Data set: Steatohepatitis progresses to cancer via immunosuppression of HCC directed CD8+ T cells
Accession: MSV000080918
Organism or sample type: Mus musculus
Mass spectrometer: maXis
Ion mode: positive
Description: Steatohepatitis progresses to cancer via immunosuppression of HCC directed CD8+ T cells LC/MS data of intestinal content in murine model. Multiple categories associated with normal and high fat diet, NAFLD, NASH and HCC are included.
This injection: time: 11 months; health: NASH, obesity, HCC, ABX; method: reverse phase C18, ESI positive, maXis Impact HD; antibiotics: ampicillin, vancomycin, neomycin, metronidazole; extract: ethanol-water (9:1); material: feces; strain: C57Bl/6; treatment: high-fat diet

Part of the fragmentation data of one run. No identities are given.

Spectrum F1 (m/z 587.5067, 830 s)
peak_mz,Abundance
587.5098,999
569.4891,85
585.4923,78
584.4764,70
570.4996,40
403.3580,37
361.3069,28
203.1796,26
487.3871,25
101.0642,24

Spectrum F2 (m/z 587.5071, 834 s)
peak_mz,Abundance
587.5062,999
585.4838,233
569.4916,130
259.1676,56
458.3696,52
347.3243,49
273.1884,47
551.4882,47
155.1409,46
199.1616,46

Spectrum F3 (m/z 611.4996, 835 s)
peak_mz,Abundance
611.4985,999
609.4820,717
608.4687,146
330.2550,117
609.4142,104
609.3423,101
608.4224,69
273.1811,57
565.5901,57
384.9037,45

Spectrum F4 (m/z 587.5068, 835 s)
peak_mz,Abundance
587.5057,999
585.4893,208
523.4468,77
541.4689,70
584.4587,56
321.3033,48
569.4888,42
337.3171,38
375.3270,37
159.1303,35

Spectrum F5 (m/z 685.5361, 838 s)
peak_mz,Abundance
685.5410,999
683.5106,140
682.5420,125
101.0707,49
682.4559,39
263.1684,31
667.4474,30
621.8140,28
636.4922,27
588.4702,26

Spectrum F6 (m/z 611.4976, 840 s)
peak_mz,Abundance
609.4877,999
611.4980,709
608.4774,254
609.4344,185
471.3889,113
609.3387,82
607.9174,65
331.2558,64
263.1497,59
609.3769,51

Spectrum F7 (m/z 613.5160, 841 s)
peak_mz,Abundance
611.4998,999
613.5142,998
610.4940,194
611.4255,95
303.2307,54
584.0155,47
475.1518,46
223.1349,41
472.3849,41
494.9592,39

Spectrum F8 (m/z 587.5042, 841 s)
peak_mz,Abundance
587.5108,999
585.4812,280
584.4730,133
571.4968,130
118.0877,123
121.1026,108
209.1538,86
159.1165,79
339.2699,74
551.4783,71

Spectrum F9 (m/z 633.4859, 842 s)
peak_mz,Abundance
633.4835,999
631.4683,819
631.5233,558
630.5142,172
267.1316,119
226.9536,76
324.2040,76
364.1700,58
399.3719,58
322.1647,54

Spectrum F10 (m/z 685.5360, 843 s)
peak_mz,Abundance
685.5355,999
683.5198,215
682.5558,131
682.4665,94
667.7957,90
668.1315,60
683.4427,37
632.4679,36
665.9653,36
662.8687,34

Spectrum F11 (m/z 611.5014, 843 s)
peak_mz,Abundance
609.4882,999
611.4998,977
608.4709,236
223.1317,80
609.3254,78
241.2054,67
86.1035,65
216.9178,59
343.0194,56
251.9480,54

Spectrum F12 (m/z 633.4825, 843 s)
peak_mz,Abundance
633.4879,999
631.4666,998
631.5294,509
630.5129,273
324.2032,138
328.2324,79
267.1342,75
631.9803,67
631.3836,60
88.1138,52

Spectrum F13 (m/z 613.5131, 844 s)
peak_mz,Abundance
613.5175,999
611.5013,913
610.4923,136
224.1328,93
223.1309,92
576.3557,58
330.2461,42
609.4852,38
267.2153,37
539.3901,37

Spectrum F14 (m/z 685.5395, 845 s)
peak_mz,Abundance
685.5375,999
667.7927,200
667.4619,196
683.5338,124
682.4719,115
682.5486,99
682.5258,97
668.1230,93
666.4601,62
668.4567,57

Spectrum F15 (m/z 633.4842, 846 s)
peak_mz,Abundance
633.4843,999
631.4698,600
631.5265,396
630.5222,161
324.2042,115
328.2348,39
325.2003,36
631.9435,36
233.1736,35
101.0694,31

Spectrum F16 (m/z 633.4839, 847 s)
peak_mz,Abundance
633.4831,999
631.4653,393
631.5308,292
630.5073,154
324.2043,109
267.1329,62
328.2391,62
630.5527,42
422.1911,35
589.7365,31

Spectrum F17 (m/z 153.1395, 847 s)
peak_mz,Abundance
153.1386,999
113.0289,149
125.0857,111
109.1032,93
125.1084,63

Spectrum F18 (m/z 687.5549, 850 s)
peak_mz,Abundance
687.5543,999
685.5373,377
667.7849,266
667.4525,216
668.1272,124
685.4482,70
684.5014,46
487.3992,41
535.9116,40
216.0511,35

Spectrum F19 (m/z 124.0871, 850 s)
peak_mz,Abundance
124.0867,999
123.0923,165
123.9645,55
123.0559,31

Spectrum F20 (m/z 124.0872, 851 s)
peak_mz,Abundance
124.0875,999
123.0918,202
123.9642,184
124.0353,26

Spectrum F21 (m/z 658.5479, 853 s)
peak_mz,Abundance
655.5276,999
656.5319,423
658.5502,236
655.4031,36
447.2935,34
348.2664,28
305.8712,24
409.7659,24
409.2693,23
352.2279,21

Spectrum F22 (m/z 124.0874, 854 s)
peak_mz,Abundance
124.0867,999
123.9625,155
123.0907,115
124.0375,37
123.0571,15

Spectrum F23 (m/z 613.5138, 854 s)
peak_mz,Abundance
613.5167,999
611.4993,565
610.4891,98
263.1633,67
471.5141,35
206.2081,32
610.0592,27
576.7535,25
611.5966,24
158.0699,21

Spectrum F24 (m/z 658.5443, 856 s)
peak_mz,Abundance
655.5280,999
656.5355,372
658.5464,153
286.8647,41
380.2511,29
206.1396,23
467.3042,20
447.2999,20
371.2471,19
99.0808,18

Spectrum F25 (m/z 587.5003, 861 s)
peak_mz,Abundance
587.5003,999
585.4890,263
81.0714,84
489.4045,84
201.0817,74
263.1702,70
543.4854,70
119.0758,68
375.3331,68
123.1196,66

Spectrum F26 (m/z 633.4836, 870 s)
peak_mz,Abundance
633.4825,999
631.5208,106
330.2549,77
630.5333,76
324.2019,69
362.9184,65
328.2417,61
325.2121,57
267.1356,53
631.4523,53

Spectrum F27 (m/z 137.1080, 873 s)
peak_mz,Abundance
137.1071,999
96.0706,149
98.0698,82
120.0527,58

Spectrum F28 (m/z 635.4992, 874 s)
peak_mz,Abundance
635.5020,999
633.4868,816
226.9501,355
330.2557,165
328.2384,164
430.9139,109
324.2005,60
329.2436,52
362.9305,49
331.2524,45

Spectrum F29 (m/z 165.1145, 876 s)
peak_mz,Abundance
165.1139,999
124.0860,143
148.0903,113
83.0613,96
120.0762,70
147.0919,45
122.0721,43

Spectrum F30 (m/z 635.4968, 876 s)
peak_mz,Abundance
635.4997,999
633.4794,411
226.9525,353
362.9268,214
430.9110,194
330.2548,153
158.9678,140
328.2361,104
498.9005,95
101.0705,69

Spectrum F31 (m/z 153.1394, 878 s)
peak_mz,Abundance
153.1388,999
111.0907,41
109.0751,30
137.1136,28
123.0747,21
123.0955,18
125.1007,15
96.0766,10

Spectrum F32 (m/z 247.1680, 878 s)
peak_mz,Abundance
124.0865,999
247.1675,530
206.1402,205
125.0944,85
223.0397,69
205.1396,61
162.9959,59
163.9993,51
190.1102,49
178.1091,44

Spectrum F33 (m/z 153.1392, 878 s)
peak_mz,Abundance
153.1400,999
96.0785,21
127.0868,21
97.0632,16

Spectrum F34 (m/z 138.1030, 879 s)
peak_mz,Abundance
138.1043,999
122.0694,69

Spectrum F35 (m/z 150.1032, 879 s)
peak_mz,Abundance
150.1048,999
82.0676,156
134.0665,151
104.0513,112
134.0808,102
133.0780,88
83.0634,83
110.0683,83

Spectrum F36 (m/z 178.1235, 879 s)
peak_mz,Abundance
178.1231,999
119.0490,122
119.0865,30
161.1103,26
91.0524,24
161.0865,20

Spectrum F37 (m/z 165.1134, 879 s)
peak_mz,Abundance
165.1116,999
124.0845,255
90.9766,106
94.0648,106
126.0866,87
136.0755,75
147.0543,75
83.0603,65

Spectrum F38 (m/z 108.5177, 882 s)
peak_mz,Abundance
87.0033,999
86.0135,866
106.0129,682
96.0214,599
97.0110,433
89.0041,416
97.9841,416

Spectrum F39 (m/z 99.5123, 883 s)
peak_mz,Abundance
97.0111,999
96.0091,267
98.0043,153
96.9327,111
88.0043,83

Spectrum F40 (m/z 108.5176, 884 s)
peak_mz,Abundance
97.0098,999
96.0112,830
98.0109,669
87.0009,466
106.0151,415
88.0076,271
86.0033,144

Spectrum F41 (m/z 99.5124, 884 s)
peak_mz,Abundance
97.0090,999
88.0033,519
96.0098,267
87.0060,206
98.0096,206
78.9984,102
93.0035,86
89.9511,73
89.0013,57

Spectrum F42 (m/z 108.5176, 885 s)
peak_mz,Abundance
87.0050,999
96.0093,877
97.0096,464
78.0023,277
98.0103,251
96.9945,245
99.0118,213
100.0093,168
89.9511,148
86.0082,142

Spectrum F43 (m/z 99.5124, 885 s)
peak_mz,Abundance
97.0099,999
87.0037,323
88.0041,287
96.0116,268
98.0082,246
89.0026,102
84.9962,84
92.9975,61
78.9922,60
86.9225,55

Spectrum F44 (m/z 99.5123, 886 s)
peak_mz,Abundance
97.0089,999
96.0089,416
88.0040,319
87.0025,183
87.0399,144
92.9450,74

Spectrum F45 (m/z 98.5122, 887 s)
peak_mz,Abundance
87.0037,999
97.0096,323
96.0107,192
88.0025,158
93.9345,135
85.9992,115
86.9081,104
78.9969,92
90.9453,77
96.1064,46

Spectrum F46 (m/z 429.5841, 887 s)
peak_mz,Abundance
86.0956,999
147.1091,529
160.0433,420
252.1104,326
395.2289,258
300.1401,231
422.1998,226
325.2054,222
415.3213,212
120.0772,208

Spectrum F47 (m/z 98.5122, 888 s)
peak_mz,Abundance
87.0042,999
96.0093,887
97.0084,201
88.0050,68
90.9486,64
86.0032,47
95.0147,37
84.8668,32
89.0034,32
82.9965,30

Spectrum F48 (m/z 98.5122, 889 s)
peak_mz,Abundance
87.0041,999
96.0096,785
97.0099,254
86.0046,100
88.0042,67
77.9986,55
95.0125,45
90.9476,24
88.9546,23
82.9978,20

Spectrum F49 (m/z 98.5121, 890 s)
peak_mz,Abundance
96.0094,999
87.0042,793
97.0097,109
86.0067,80
90.9462,59
95.0112,55
88.0048,54
77.9984,36
91.0172,11
96.1320,11

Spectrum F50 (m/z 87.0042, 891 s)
peak_mz,Abundance
86.0071,999
87.0026,343
86.0987,232
87.5026,134

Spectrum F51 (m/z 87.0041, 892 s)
peak_mz,Abundance
87.0042,999
77.0005,884

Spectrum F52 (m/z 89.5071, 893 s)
peak_mz,Abundance
87.0041,999
86.0063,105
77.9997,70
88.0067,25
82.9958,17

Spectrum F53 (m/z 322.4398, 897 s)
peak_mz,Abundance
86.0964,999
160.0412,375
282.1616,366
318.1781,341
84.0819,312
277.1404,296
320.1667,270
190.0686,254
115.0449,237
147.1156,237

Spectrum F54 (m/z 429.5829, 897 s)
peak_mz,Abundance
160.0418,999
427.5162,614
110.0749,604
277.1432,604
309.1351,541
147.1115,510
171.9363,510
427.2297,489
155.1019,479
396.4755,479

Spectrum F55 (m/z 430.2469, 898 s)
peak_mz,Abundance
430.2519,999
86.0953,218
183.1513,174
288.1393,167
110.0702,142
400.2233,130
421.1484,125
269.0932,122
427.3904,110
256.1019,100

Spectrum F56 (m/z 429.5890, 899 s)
peak_mz,Abundance
86.0965,999
160.0464,647
84.0807,619
323.1535,599
321.1308,495
183.1503,485
276.1043,485
295.1696,476
397.3806,399
230.8925,390

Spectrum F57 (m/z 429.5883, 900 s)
peak_mz,Abundance
110.0721,999
356.1566,598
147.1113,480
264.8824,460
427.2057,451
86.0966,431
330.7579,431
252.1084,412
323.1698,402
416.5023,402

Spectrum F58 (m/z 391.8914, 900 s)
peak_mz,Abundance
391.8931,999
84.0799,151
389.8833,126
380.2078,118
160.0470,109
385.8253,109
282.1539,91
312.0667,87
316.0722,81
110.0730,80
